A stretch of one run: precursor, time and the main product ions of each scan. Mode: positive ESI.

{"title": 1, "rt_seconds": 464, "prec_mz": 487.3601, "m_z": [140.0678,263.0469,319.1104,375.1733,466.2395,467.2456,478.3254,484.2461,485.1105,485.2535,485.4052,487.3592], "int": [45,22,74,116,45,41,24,32,286,46,23,1000]}

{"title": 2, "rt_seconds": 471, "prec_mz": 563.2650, "m_z": [86.0984,98.9843,104.1074,105.1112,125.0006,166.0612,181.0268,184.0738,185.0765,504.2516,505.2546,545.2599,560.4048,561.4109,563.2651], "int": [41,10,472,43,76,16,14,312,33,61,24,10,42,50,1000]}

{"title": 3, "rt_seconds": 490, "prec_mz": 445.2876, "m_z": [155.0082,159.1212,184.0695,220.0359,370.2581,376.3158,399.2845,400.2883,443.3222,445.2839], "int": [93,50,68,74,71,71,1000,345,51,351]}

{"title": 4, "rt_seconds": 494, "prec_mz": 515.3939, "m_z": [184.0716,348.3657,366.3734,455.3395,512.4409,513.3538,515.3904], "int": [32,81,41,47,39,33,1000]}

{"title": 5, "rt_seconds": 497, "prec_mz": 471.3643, "m_z": [121.1009,333.1840,339.3186,425.2990,426.2993,427.3032,469.2749,469.3185,471.3640], "int": [10,10,10,147,44,14,12,20,1000]}

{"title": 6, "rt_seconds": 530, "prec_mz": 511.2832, "m_z": [85.0292,95.0858,142.9391,144.9356,160.9513,453.3965], "int": [95,28,1000,77,29,32]}

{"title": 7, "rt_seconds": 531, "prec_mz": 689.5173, "m_z": [184.0731,304.2643,311.2578,389.2490,548.5023,551.4634,687.5108,689.5171], "int": [102,8,5,6,5,6,9,1000]}

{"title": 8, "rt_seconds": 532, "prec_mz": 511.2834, "m_z": [85.0294,142.9391,144.1018,144.9343,256.2647,283.2637,284.2719,333.1877], "int": [25,1000,25,22,190,112,33,27]}

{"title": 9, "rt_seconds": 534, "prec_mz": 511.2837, "m_z": [85.0281,142.9392,144.9347,160.9482,228.2330,256.2648,257.2683,274.2798,283.2635,284.2682,333.1904,377.2084], "int": [33,1000,36,24,27,228,78,21,271,28,35,36]}

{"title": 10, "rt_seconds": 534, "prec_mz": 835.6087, "m_z": [184.0741,224.2368,236.2380,237.2409,252.2692,254.2489,255.2509,264.2690,265.2721,282.2797,462.4677,474.4671,475.4681,476.4811,492.4775,493.4805,494.4847,575.5078,577.5197,578.5256,654.5280,816.5807,817.5826,818.5883,835.6106], "int": [184,75,1000,143,41,134,28,503,100,84,45,187,52,46,935,275,50,41,65,22,24,168,76,26,458]}

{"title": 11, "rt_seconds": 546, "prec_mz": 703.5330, "m_z": [124.9999,184.0737,185.0783,339.2910,701.5157,703.5324], "int": [5,238,16,6,6,1000]}

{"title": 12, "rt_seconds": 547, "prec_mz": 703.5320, "m_z": [125.0004,184.0740,185.0764,700.6585,703.5318], "int": [7,236,13,6,1000]}

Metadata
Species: Homo sapiens
Mass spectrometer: maXis
Preparation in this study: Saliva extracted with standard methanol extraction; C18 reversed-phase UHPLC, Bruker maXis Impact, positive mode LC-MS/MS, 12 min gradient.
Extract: methanol
Treatment: before tooth brushing
Time: time point 1
Material: saliva
Study: SEED - Saliva Metabolomics
Keywords: SEED, Saliva
MassIVE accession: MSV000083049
